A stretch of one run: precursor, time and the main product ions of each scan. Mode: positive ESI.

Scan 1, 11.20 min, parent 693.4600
(258.1083, 2)
(263.1509, 2)
(354.2639, 2)
(417.2976, 3)
(438.1441, 2)
(472.8246, 2)
(476.2711, 2)
(477.6907, 3)
(525.1926, 2)
(529.2407, 2)
(540.2520, 3)
(549.3459, 3)
(573.2710, 3)
(578.5275, 5)
(589.2404, 2)
(612.0646, 2)
(612.2800, 2)
(633.3157, 2)
(652.3944, 2)
(675.4508, 3)
(677.4735, 2)
(679.4672, 2)
(681.2495, 2)
(693.4694, 100)

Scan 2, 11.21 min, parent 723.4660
(137.0164, 2)
(175.1377, 3)
(221.1026, 4)
(376.3141, 3)
(383.2620, 4)
(445.1297, 2)
(485.6519, 2)
(494.2291, 2)
(513.1398, 2)
(541.2746, 5)
(545.5958, 3)
(570.3649, 2)
(573.3250, 3)
(578.4187, 3)
(580.2649, 2)
(593.0734, 2)
(624.0920, 2)
(625.5824, 8)
(626.4219, 2)
(642.0734, 3)
(676.4179, 2)
(686.3793, 3)
(723.4678, 100)

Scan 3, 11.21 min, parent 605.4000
(199.0898, 5)
(226.0916, 5)
(261.0630, 5)
(291.0936, 5)
(305.2430, 5)
(308.2651, 7)
(327.1722, 5)
(336.9989, 5)
(373.2188, 5)
(394.2069, 6)
(426.2707, 6)
(429.1232, 5)
(437.2124, 5)
(443.3401, 5)
(444.3763, 5)
(449.3438, 5)
(476.2469, 8)
(476.3416, 10)
(505.3178, 5)
(512.8490, 6)
(515.2686, 5)
(523.9731, 8)
(545.4590, 5)
(588.4228, 7)
(589.3781, 7)
(605.4078, 100)

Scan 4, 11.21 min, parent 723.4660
(133.0897, 5)
(164.0043, 4)
(220.0741, 4)
(242.1540, 8)
(271.2363, 3)
(289.1246, 3)
(391.2270, 3)
(393.2981, 5)
(428.8014, 3)
(435.0249, 3)
(439.2455, 4)
(455.3769, 6)
(462.8748, 5)
(551.3378, 5)
(554.3838, 4)
(566.9456, 4)
(578.5229, 4)
(584.4239, 3)
(594.4960, 3)
(596.9065, 4)
(611.3839, 4)
(626.7593, 8)
(653.3944, 4)
(678.4244, 9)
(682.3845, 5)
(688.1744, 4)
(695.8358, 4)
(723.4582, 100)

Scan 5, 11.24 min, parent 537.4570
(99.1027, 47)
(155.0417, 38)
(156.0675, 38)
(172.1666, 38)
(239.1371, 40)
(323.2512, 40)
(325.1464, 47)
(341.2357, 60)
(356.2551, 40)
(373.3742, 43)
(385.1782, 100)
(386.1754, 38)
(386.9259, 55)
(399.2989, 79)
(402.0894, 43)
(412.9902, 49)
(448.2965, 38)
(451.1848, 40)
(455.3758, 47)
(455.4129, 55)
(456.3989, 38)
(496.2327, 47)
(496.3147, 53)
(497.3226, 45)
(498.2766, 40)
(514.3126, 68)

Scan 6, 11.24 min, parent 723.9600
(184.0750, 3)
(263.1177, 2)
(302.0936, 5)
(323.1766, 2)
(351.2486, 2)
(370.1657, 2)
(371.2247, 3)
(373.1897, 3)
(374.2248, 2)
(423.3110, 3)
(425.1177, 3)
(430.1813, 4)
(435.1551, 3)
(458.3345, 3)
(478.3257, 2)
(487.0266, 4)
(489.4074, 5)
(489.4316, 2)
(493.3245, 3)
(513.1126, 2)
(543.8615, 10)
(553.6984, 3)
(578.6888, 2)
(597.6948, 4)
(638.9028, 3)
(647.5540, 4)
(698.9678, 4)
(713.4199, 3)
(723.9697, 100)

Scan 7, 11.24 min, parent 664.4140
(191.0405, 5)
(233.1707, 5)
(251.8862, 11)
(253.1644, 5)
(272.1799, 5)
(299.2446, 8)
(302.0889, 5)
(326.2588, 6)
(327.2845, 9)
(331.2471, 5)
(336.0273, 6)
(351.2119, 7)
(352.8842, 6)
(353.2747, 7)
(387.1786, 7)
(391.1884, 5)
(392.9461, 5)
(407.2028, 5)
(463.9450, 7)
(500.4084, 6)
(507.3173, 5)
(523.4531, 19)
(523.4742, 69)
(523.5705, 6)
(524.4721, 32)
(524.4943, 9)
(563.3632, 7)
(593.4230, 5)
(597.3995, 7)
(598.0356, 5)
(609.7155, 6)
(619.1420, 5)
(624.3139, 7)
(664.4223, 100)

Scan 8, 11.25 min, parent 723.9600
(50.8943, 3)
(174.0157, 4)
(219.2166, 5)
(333.2879, 5)
(343.1016, 4)
(387.1965, 3)
(389.1051, 3)
(393.3158, 3)
(408.2553, 4)
(545.8221, 3)
(582.4374, 4)
(589.3108, 3)
(607.0848, 3)
(622.1994, 5)
(642.1284, 3)
(679.4755, 5)
(679.9257, 3)
(682.9323, 4)
(683.3424, 3)
(684.0393, 5)
(684.1371, 3)
(687.3467, 4)
(688.3865, 4)
(691.7128, 4)
(693.3445, 11)
(705.4827, 5)
(706.4943, 4)
(710.7722, 3)
(723.9686, 100)

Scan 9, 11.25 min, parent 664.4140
(123.0403, 10)
(148.1266, 9)
(180.0431, 9)
(191.0122, 9)
(246.0921, 21)
(337.2343, 11)
(383.1691, 9)
(385.1858, 9)
(400.1835, 14)
(422.2552, 11)
(464.9595, 11)
(507.3197, 9)
(523.4834, 100)
(523.4980, 35)
(524.4807, 52)
(527.4257, 24)
(550.4550, 9)
(562.1516, 10)
(603.4799, 9)
(605.2971, 15)
(618.2948, 9)
(625.3945, 12)
(627.2719, 13)
(635.9117, 10)
(655.4224, 11)
(664.4232, 96)

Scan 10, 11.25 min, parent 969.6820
(375.2320, 1)
(388.0472, 1)
(503.3008, 1)
(549.1107, 1)
(568.3605, 1)
(602.5594, 1)
(669.0028, 1)
(684.3384, 1)
(717.2258, 1)
(786.6464, 1)
(828.2589, 1)
(839.4418, 1)
(854.9879, 1)
(873.0015, 1)
(904.5254, 1)
(906.6004, 2)
(966.6166, 1)
(969.6729, 100)

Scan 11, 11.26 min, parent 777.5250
(145.1264, 4)
(188.0991, 6)
(253.1218, 4)
(253.1395, 4)
(259.2038, 3)
(337.2393, 3)
(362.8386, 4)
(398.2893, 4)
(420.3515, 3)
(429.1954, 3)
(443.9089, 4)
(453.1774, 3)
(469.0888, 3)
(473.0677, 3)
(567.3328, 6)
(570.3193, 4)
(573.3267, 3)
(584.9294, 3)
(597.4133, 3)
(606.8995, 6)
(609.3236, 4)
(636.4639, 3)
(655.0834, 3)
(680.4066, 4)
(685.4194, 3)
(686.6644, 3)
(694.8369, 5)
(694.9693, 3)
(742.3743, 3)
(742.4199, 3)
(760.4672, 3)
(777.5353, 100)

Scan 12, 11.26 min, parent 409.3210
(83.0911, 60)
(95.0488, 40)
(95.0867, 45)
(125.0600, 40)
(137.1330, 47)
(138.1423, 60)
(143.0801, 64)
(147.1230, 74)
(149.1405, 43)
(159.1102, 47)
(176.0691, 51)
(191.1866, 38)
(210.0815, 68)
(210.8672, 40)
(226.1436, 51)
(230.1273, 49)
(242.1179, 51)
(251.0961, 38)
(267.0506, 64)
(269.2364, 43)
(276.1510, 40)
(287.9753, 45)
(298.1598, 66)
(309.1446, 38)
(311.2033, 38)
(313.2579, 40)
(325.2216, 53)
(349.2346, 64)
(351.2311, 47)
(366.2528, 43)
(369.2195, 100)
(369.2342, 88)
(369.2477, 38)
(375.3167, 38)
(392.2542, 38)

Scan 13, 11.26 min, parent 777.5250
(121.1015, 4)
(142.0252, 3)
(163.1486, 3)
(210.1167, 5)
(259.0766, 3)
(298.2124, 4)
(331.2061, 5)
(382.9728, 4)
(390.1734, 4)
(391.2844, 4)
(419.3247, 5)
(488.2451, 5)
(492.8155, 3)
(497.8489, 4)
(524.8989, 3)
(554.1671, 4)
(555.2311, 3)
(556.4457, 5)
(562.2908, 4)
(567.4254, 4)
(574.7098, 4)
(658.3843, 10)
(697.3335, 3)
(747.3714, 6)
(773.4312, 8)
(777.5335, 100)

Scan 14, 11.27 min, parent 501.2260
(74.0610, 24)
(133.0826, 18)
(137.1282, 18)
(174.0635, 21)
(177.0940, 100)
(181.9956, 24)
(209.0814, 16)
(217.1205, 23)
(250.2166, 25)
(252.1422, 19)
(254.0934, 25)
(255.1269, 19)
(259.2162, 16)
(274.2292, 18)
(277.1638, 41)
(281.0847, 25)
(295.1689, 23)
(307.0371, 22)
(319.2487, 25)
(329.1785, 19)
(333.2172, 30)
(367.1969, 17)
(379.1591, 55)
(379.3467, 37)
(381.2898, 46)
(385.1740, 40)
(443.3067, 20)
(448.4162, 17)
(457.3618, 18)
(459.2130, 28)
(463.7790, 17)
(466.8051, 22)
(483.3429, 35)
(491.8489, 19)
(501.2186, 18)

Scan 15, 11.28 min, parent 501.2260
(143.0919, 50)
(145.0504, 52)
(147.0652, 35)
(243.0382, 35)
(251.0476, 57)
(259.1787, 35)
(270.9908, 57)
(271.1648, 46)
(277.1728, 48)
(295.1638, 35)
(295.1735, 57)
(331.0286, 33)
(331.0835, 46)
(348.1643, 57)
(357.2038, 37)
(379.1552, 92)
(407.0709, 91)
(413.1996, 63)
(415.2798, 35)
(421.1546, 35)
(421.2301, 56)
(423.2070, 57)
(441.3399, 100)
(455.2864, 33)
(456.7329, 44)
(458.2982, 41)
(460.2124, 37)
(461.2364, 50)
(461.3276, 87)
(471.3726, 41)
(483.3754, 37)

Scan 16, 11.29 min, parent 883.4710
(250.1588, 4)
(265.1728, 5)
(420.3634, 4)
(431.1707, 4)
(436.3310, 4)
(445.1318, 4)
(497.2449, 8)
(646.0882, 6)
(667.7686, 4)
(685.3836, 7)
(701.4495, 4)
(703.4429, 4)
(741.1265, 5)
(756.3239, 4)
(763.5266, 4)
(779.2381, 4)
(798.3879, 4)
(803.5532, 4)
(822.0291, 8)
(837.4846, 4)
(843.9659, 4)
(867.0336, 5)
(867.4295, 5)
(883.4692, 100)

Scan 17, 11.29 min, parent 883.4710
(140.0716, 2)
(415.1480, 2)
(422.1530, 2)
(430.9209, 2)
(522.3691, 2)
(564.0519, 3)
(572.2917, 2)
(590.0956, 2)
(611.0861, 3)
(615.2922, 2)
(637.7267, 2)
(655.1887, 2)
(768.5703, 3)
(788.9094, 2)
(870.6833, 2)
(883.4644, 100)

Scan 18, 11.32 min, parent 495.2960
(97.0967, 42)
(133.0830, 44)
(137.1424, 100)
(139.0741, 38)
(139.9180, 46)
(165.0898, 42)
(173.1314, 44)
(173.1400, 81)
(177.1178, 83)
(207.2162, 42)
(216.9294, 40)
(244.9301, 40)
(263.0983, 42)
(283.1788, 79)
(291.2542, 42)
(332.0223, 52)
(334.1317, 44)
(335.2179, 42)
(350.0765, 83)
(360.2510, 46)
(377.0565, 75)
(391.1946, 40)
(397.2398, 46)
(414.2189, 38)
(416.2875, 50)
(437.3252, 40)
(438.2583, 48)
(445.2851, 48)
(455.3302, 44)
(477.2646, 48)
(478.3527, 44)

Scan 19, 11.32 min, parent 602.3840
(80.9546, 6)
(163.0720, 6)
(189.0905, 6)
(227.1284, 18)
(234.0854, 9)
(239.2379, 7)
(275.1191, 6)
(287.1763, 6)
(294.1646, 8)
(315.1148, 6)
(325.2481, 6)
(352.3655, 6)
(363.2205, 6)
(372.0107, 6)
(376.7519, 9)
(406.1976, 8)
(439.3670, 6)
(441.3416, 14)
(443.1418, 6)
(474.2580, 34)
(475.3593, 6)
(478.3971, 8)
(494.9491, 7)
(495.3443, 6)
(497.2560, 15)
(505.3498, 100)
(506.3547, 6)
(517.3543, 6)
(519.0158, 8)
(542.3534, 7)
(544.1995, 8)
(545.3586, 6)
(557.4536, 9)
(561.1810, 15)
(602.3792, 7)

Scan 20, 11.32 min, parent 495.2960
(129.9850, 68)
(142.0598, 45)
(149.0912, 41)
(163.1469, 37)
(190.1285, 59)
(207.0333, 32)
(257.1209, 32)
(273.2020, 32)
(291.1669, 41)
(310.0867, 34)
(313.1516, 45)
(314.1921, 36)
(315.8780, 34)
(333.1394, 36)
(346.2785, 36)
(353.2327, 32)
(413.2199, 100)
(415.2704, 41)
(442.3441, 32)
(445.2664, 32)
(445.2836, 32)
(446.2916, 34)
(449.2594, 43)
(451.2696, 43)
(454.3203, 50)
(454.3363, 71)
(454.3563, 43)
(455.1919, 34)
(455.2213, 43)
(455.3184, 48)
(455.3683, 39)

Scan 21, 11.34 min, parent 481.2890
(81.0731, 21)
(89.0604, 22)
(97.0976, 20)
(109.0539, 24)
(129.0371, 19)
(133.0838, 46)
(133.0911, 38)
(157.0625, 19)
(163.1140, 28)
(185.0826, 31)
(219.0353, 26)
(226.2836, 32)
(236.1879, 19)
(242.8474, 33)
(246.1023, 69)
(253.2903, 23)
(283.1670, 19)
(319.1481, 19)
(320.1607, 19)
(320.1792, 26)
(344.1137, 23)
(344.4166, 19)
(353.2752, 23)
(363.1789, 25)
(369.1390, 34)
(399.1334, 22)
(409.4120, 19)
(420.4368, 22)
(440.1813, 39)
(440.2307, 38)
(441.2676, 25)
(441.3024, 100)
(451.7522, 23)
(458.2979, 20)
(473.1938, 25)
(479.6931, 20)

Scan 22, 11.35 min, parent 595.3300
(101.0677, 100)
(129.0504, 36)
(168.0633, 42)
(194.1810, 38)
(197.0808, 66)
(200.9794, 38)
(201.1602, 36)
(205.1315, 40)
(214.0950, 36)
(223.0705, 76)
(257.1595, 84)
(283.1262, 48)
(337.3140, 40)
(339.1204, 52)
(343.2165, 40)
(347.9158, 52)
(367.1809, 44)
(370.2389, 52)
(370.8982, 36)
(405.3335, 46)
(409.0522, 36)
(417.3243, 46)
(443.2087, 48)
(445.2905, 60)
(446.7671, 40)
(449.2992, 54)
(463.2920, 50)
(467.2886, 38)
(497.3226, 42)
(501.2283, 36)
(509.4254, 74)
(550.3088, 40)
(554.3287, 46)
(575.3679, 38)
(578.4446, 54)
(578.5770, 46)

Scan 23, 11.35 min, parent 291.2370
(68.0574, 17)
(77.0361, 17)
(77.0480, 38)
(79.0570, 41)
(80.0564, 20)
(81.0678, 20)
(81.0741, 30)
(95.0559, 17)
(95.0876, 28)
(96.0881, 18)
(97.1096, 19)
(107.0847, 20)
(109.1041, 100)
(110.1070, 17)
(111.0565, 30)
(111.0824, 17)
(121.1071, 41)
(123.0823, 18)
(127.1126, 41)
(134.9748, 19)
(147.1202, 44)
(156.1027, 22)
(161.1301, 24)
(191.1832, 42)
(196.0523, 18)
(205.1023, 20)
(221.1164, 47)
(234.1496, 19)
(248.1632, 21)
(262.1550, 21)
(263.1649, 42)
(263.1757, 32)
(264.0855, 17)
(274.2611, 17)
(277.1014, 38)
(277.1880, 98)

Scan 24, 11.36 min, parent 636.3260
(101.0586, 7)
(120.9630, 13)
(120.9718, 6)
(123.1221, 6)
(125.0922, 6)
(145.9907, 3)
(164.0068, 100)
(164.0161, 33)
(193.1243, 4)
(319.2139, 3)
(415.2400, 5)
(437.3611, 5)
(460.3510, 4)
(463.2989, 5)
(473.3340, 44)
(473.3618, 15)
(474.3317, 8)
(474.3512, 9)
(476.2685, 4)
(495.3143, 61)
(495.3360, 58)
(496.3261, 58)
(497.3086, 5)
(497.3363, 6)
(507.2158, 3)
(508.9800, 5)
(509.4281, 4)
(572.1156, 6)
(593.2951, 73)
(593.3190, 31)
(594.2748, 5)
(594.3036, 52)
(595.2144, 3)
(595.2950, 4)
(619.3421, 4)
(620.3983, 3)

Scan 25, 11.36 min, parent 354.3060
(67.0592, 19)
(69.0683, 58)
(77.0435, 29)
(94.0689, 28)
(95.0876, 94)
(97.0722, 35)
(97.1036, 33)
(107.0886, 23)
(109.0634, 22)
(111.1151, 22)
(117.0753, 34)
(119.0901, 31)
(121.0993, 21)
(121.1096, 22)
(133.0849, 30)
(135.1171, 45)
(139.1119, 20)
(151.0787, 20)
(151.1107, 25)
(153.1335, 27)
(158.0898, 20)
(161.0472, 19)
(194.1154, 23)
(209.1850, 20)
(210.8760, 20)
(229.0855, 30)
(241.0745, 56)
(249.1561, 34)
(254.1161, 22)
(254.8735, 100)
(286.3107, 39)
(295.1459, 31)
(301.2906, 20)
(301.3072, 21)
(337.2137, 39)
(338.1255, 39)

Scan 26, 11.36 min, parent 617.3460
(70.0772, 1)
(71.0988, 2)
(89.0629, 3)
(115.0777, 2)
(145.9978, 1)
(164.0811, 2)
(180.1351, 1)
(194.1255, 2)
(228.0993, 2)
(240.2449, 6)
(307.1526, 1)
(331.2044, 2)
(347.1708, 2)
(347.2012, 1)
(371.2356, 1)
(376.2593, 1)
(445.2690, 2)
(460.3167, 2)
(467.2102, 1)
(471.3447, 1)
(473.3398, 1)
(475.3323, 11)
(475.3495, 7)
(475.3731, 2)
(476.3122, 4)
(476.3460, 100)
(477.2479, 1)
(477.3295, 5)
(477.3456, 15)
(477.3689, 2)
(477.7421, 1)
(481.8689, 1)
(484.2956, 1)
(557.9196, 1)
(560.3177, 2)
(614.6235, 1)

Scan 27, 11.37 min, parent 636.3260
(95.0914, 3)
(120.9675, 24)
(145.9943, 4)
(146.0111, 4)
(161.0767, 3)
(164.0098, 59)
(165.0094, 2)
(165.0203, 3)
(168.1019, 2)
(280.1823, 2)
(281.0464, 3)
(290.0315, 2)
(296.3384, 2)
(381.1884, 2)
(429.3351, 2)
(437.3650, 3)
(450.2444, 2)
(460.3788, 3)
(473.3392, 23)
(474.3459, 5)
(495.3246, 100)
(496.3230, 14)
(497.3003, 2)
(497.3175, 5)
(497.3317, 3)
(513.1531, 2)
(591.3741, 2)
(593.2997, 61)
(594.2899, 10)
(594.3110, 14)
(602.2369, 2)
(608.3740, 2)

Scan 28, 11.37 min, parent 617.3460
(96.0925, 3)
(98.1064, 3)
(102.0546, 2)
(125.1405, 3)
(127.1436, 2)
(163.0648, 2)
(163.0728, 2)
(164.0751, 2)
(185.1111, 2)
(225.1440, 2)
(227.1219, 2)
(233.1816, 2)
(240.2335, 2)
(255.1696, 6)
(259.2990, 2)
(277.2184, 2)
(354.9602, 2)
(367.2067, 2)
(373.2217, 2)
(402.1990, 2)
(447.3050, 2)
(474.3412, 4)
(475.3359, 11)
(476.3386, 100)
(477.3360, 11)
(477.3544, 5)
(505.3244, 2)
(510.1694, 2)
(535.9506, 2)
(538.5247, 2)
(542.3483, 2)
(559.1971, 2)
(576.3282, 3)
(599.3988, 3)
(615.3204, 2)
(617.3470, 8)

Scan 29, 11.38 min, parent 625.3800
(60.0498, 60)
(96.9223, 42)
(142.9557, 49)
(183.1037, 42)
(191.1293, 47)
(244.1333, 44)
(277.1072, 47)
(283.2579, 47)
(283.8297, 47)
(295.1265, 49)
(301.0774, 67)
(302.2174, 79)
(360.7242, 84)
(364.0998, 42)
(365.2101, 56)
(383.2272, 53)
(388.1828, 42)
(404.0987, 53)
(469.7674, 56)
(476.2885, 47)
(479.3503, 65)
(481.2583, 42)
(495.8685, 77)
(497.7814, 56)
(519.4561, 47)
(526.4337, 56)
(544.2910, 91)
(544.3162, 100)
(585.3896, 100)
(589.3682, 67)
(591.3813, 47)

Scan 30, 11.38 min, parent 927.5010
(240.1322, 4)
(281.0480, 3)
(453.2373, 7)
(458.1258, 4)
(501.2772, 3)
(507.3880, 4)
(525.3714, 9)
(568.9677, 5)
(590.8292, 4)
(620.1710, 3)
(641.2907, 3)
(715.9700, 4)
(750.9186, 4)
(753.4047, 3)
(759.4265, 4)
(842.3995, 3)
(892.2213, 3)
(893.6391, 4)
(911.6805, 4)
(927.4927, 100)

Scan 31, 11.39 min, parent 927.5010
(219.1257, 7)
(384.2131, 9)
(399.3596, 6)
(401.1471, 5)
(441.2592, 6)
(455.2818, 5)
(490.3568, 5)
(507.3557, 5)
(521.4632, 6)
(588.1922, 5)
(595.2192, 9)
(624.4468, 9)
(660.7317, 6)
(680.4979, 10)
(748.3185, 6)
(819.8394, 6)
(822.2429, 9)
(831.9529, 5)
(838.7884, 10)
(847.5794, 6)
(882.2595, 5)
(885.1705, 5)
(910.7487, 5)
(911.1342, 15)
(927.5113, 100)

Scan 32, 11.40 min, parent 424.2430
(80.9437, 29)
(89.1257, 80)
(93.0712, 24)
(103.0475, 25)
(104.1027, 32)
(105.0699, 25)
(105.0769, 92)
(106.0752, 50)
(137.1421, 33)
(138.9204, 26)
(145.0981, 26)
(153.0874, 45)
(155.1236, 32)
(163.1162, 51)
(187.1445, 45)
(189.1223, 25)
(193.0977, 32)
(195.1121, 26)
(195.1199, 25)
(208.1111, 28)
(211.0050, 71)
(221.1413, 25)
(244.0598, 38)
(251.1554, 25)
(281.1680, 29)
(303.2706, 24)
(303.8101, 30)
(312.2322, 26)
(323.1692, 24)
(352.1656, 25)
(357.1136, 26)
(365.1917, 26)
(383.2463, 100)
(384.2251, 25)
(385.1862, 75)
(406.4438, 24)

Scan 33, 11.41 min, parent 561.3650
(105.1097, 37)
(107.0862, 43)
(134.0555, 43)
(140.1079, 37)
(158.9588, 35)
(202.1669, 74)
(217.1554, 37)
(231.1252, 39)
(247.1289, 53)
(255.1428, 63)
(259.1503, 35)
(263.1305, 39)
(266.9878, 39)
(277.0323, 45)
(285.1061, 63)
(295.1422, 92)
(314.2302, 57)
(347.2226, 37)
(355.0211, 39)
(368.1417, 49)
(409.7436, 41)
(422.2563, 43)
(430.3065, 37)
(433.7972, 65)
(452.3306, 47)
(458.3839, 41)
(463.4940, 100)
(471.3059, 49)
(473.4095, 51)
(491.3369, 43)
(501.3488, 41)
(521.2974, 45)
(521.3411, 45)
(527.4599, 37)
(532.3365, 49)
(540.8371, 59)

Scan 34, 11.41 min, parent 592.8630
(85.0956, 50)
(95.0824, 74)
(101.0577, 44)
(165.1266, 52)
(182.9869, 56)
(220.1066, 100)
(232.8923, 50)
(237.1558, 48)
(248.9859, 50)
(252.1351, 44)
(327.1497, 50)
(331.0939, 68)
(335.0473, 42)
(337.2538, 40)
(347.2040, 74)
(370.2455, 64)
(383.2392, 38)
(385.1694, 42)
(403.3935, 40)
(460.3413, 36)
(468.2348, 60)
(475.3896, 94)
(489.2942, 86)
(492.2350, 44)
(494.3183, 78)
(505.2794, 38)
(509.2839, 42)
(536.2323, 50)
(546.6128, 48)
(550.3700, 40)
(553.3518, 40)
(562.3777, 38)

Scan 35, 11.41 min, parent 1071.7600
(113.0588, 3)
(221.1393, 3)
(412.3874, 2)
(451.3751, 2)
(625.2664, 3)
(711.5704, 2)
(730.7728, 2)
(833.2499, 2)
(834.4036, 2)
(890.7960, 2)
(915.5878, 2)
(930.1761, 2)
(968.4368, 12)
(990.9369, 2)
(1023.6777, 3)
(1028.5912, 4)
(1029.3835, 2)
(1032.4479, 2)
(1035.6307, 4)
(1036.1770, 2)
(1050.4426, 3)
(1051.3325, 2)
(1054.0089, 2)
(1071.7489, 100)

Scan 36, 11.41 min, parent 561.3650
(95.0870, 8)
(97.1104, 9)
(105.0772, 18)
(117.0911, 12)
(175.0705, 8)
(183.0934, 19)
(187.0748, 6)
(211.1792, 7)
(215.1323, 9)
(249.1206, 10)
(261.0253, 9)
(277.2511, 11)
(306.1619, 9)
(365.2381, 6)
(377.1566, 7)
(378.3787, 9)
(380.0111, 6)
(394.1697, 7)
(416.9086, 8)
(429.7663, 6)
(461.2356, 13)
(461.2782, 6)
(462.3711, 7)
(490.3617, 7)
(508.3448, 7)
(512.6927, 8)
(517.1787, 11)
(519.2659, 7)
(520.3089, 8)
(525.8425, 10)
(526.3250, 13)
(534.0125, 7)
(539.3483, 8)
(561.3638, 100)

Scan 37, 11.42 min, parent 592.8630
(86.1125, 40)
(117.0567, 42)
(158.0920, 35)
(165.0404, 32)
(186.1375, 94)
(189.1603, 45)
(222.1755, 32)
(239.1505, 42)
(252.1291, 31)
(277.0437, 53)
(281.2505, 31)
(291.2366, 74)
(296.1566, 40)
(310.3145, 90)
(333.8358, 48)
(341.2279, 42)
(354.1960, 37)
(379.1447, 58)
(399.0763, 34)
(409.2735, 100)
(412.3624, 31)
(422.9437, 34)
(434.2505, 39)
(466.1344, 42)
(466.3004, 45)
(512.3328, 34)
(525.3279, 35)
(529.2950, 32)
(534.3528, 39)
(534.3712, 44)
(550.4293, 35)
(551.5215, 68)
(555.8518, 44)
(556.3295, 31)
(572.8638, 40)
(582.0283, 44)

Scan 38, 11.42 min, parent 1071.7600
(617.3668, 6)
(670.5773, 5)
(699.0941, 5)
(752.4656, 7)
(886.1187, 6)
(902.2355, 5)
(917.0588, 6)
(972.4951, 13)
(1010.5303, 8)
(1037.2986, 8)
(1051.3380, 6)
(1053.6357, 5)
(1054.6185, 5)
(1054.9727, 7)
(1068.4644, 21)
(1071.7599, 100)

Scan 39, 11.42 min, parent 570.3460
(96.0952, 95)
(99.0821, 35)
(120.0400, 24)
(156.0385, 29)
(174.0514, 29)
(209.0784, 26)
(217.0243, 29)
(221.1312, 33)
(228.2193, 65)
(254.1476, 46)
(284.0031, 27)
(327.0520, 24)
(333.2406, 43)
(349.1824, 26)
(371.2345, 32)
(372.2256, 30)
(389.0579, 27)
(419.2682, 28)
(441.1686, 33)
(441.3076, 26)
(448.2653, 34)
(451.2094, 44)
(458.3022, 26)
(503.3061, 24)
(524.3329, 40)
(527.1152, 60)
(547.3743, 100)
(548.7750, 27)
(557.1921, 28)

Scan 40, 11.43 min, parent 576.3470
(154.0247, 10)
(200.0864, 10)
(207.9850, 21)
(226.9493, 16)
(236.0942, 13)
(244.1270, 10)
(265.2465, 13)
(270.8354, 10)
(288.1427, 10)
(294.1769, 10)
(310.2977, 10)
(360.2244, 18)
(367.2861, 12)
(383.2298, 9)
(383.3206, 27)
(461.3044, 18)
(466.2841, 10)
(478.3527, 11)
(496.3870, 17)
(502.2504, 32)
(506.8506, 9)
(509.6820, 10)
(530.3717, 19)
(535.2874, 9)
(541.4113, 20)
(547.3596, 30)
(547.8687, 16)
(548.8694, 32)
(554.3315, 9)
(576.3515, 100)

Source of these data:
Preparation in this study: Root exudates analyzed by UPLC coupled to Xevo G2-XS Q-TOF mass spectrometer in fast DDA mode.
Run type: pooled QC
Study: CoverCrop RootExudates LCMS/MS DDA
Tags: cover crops
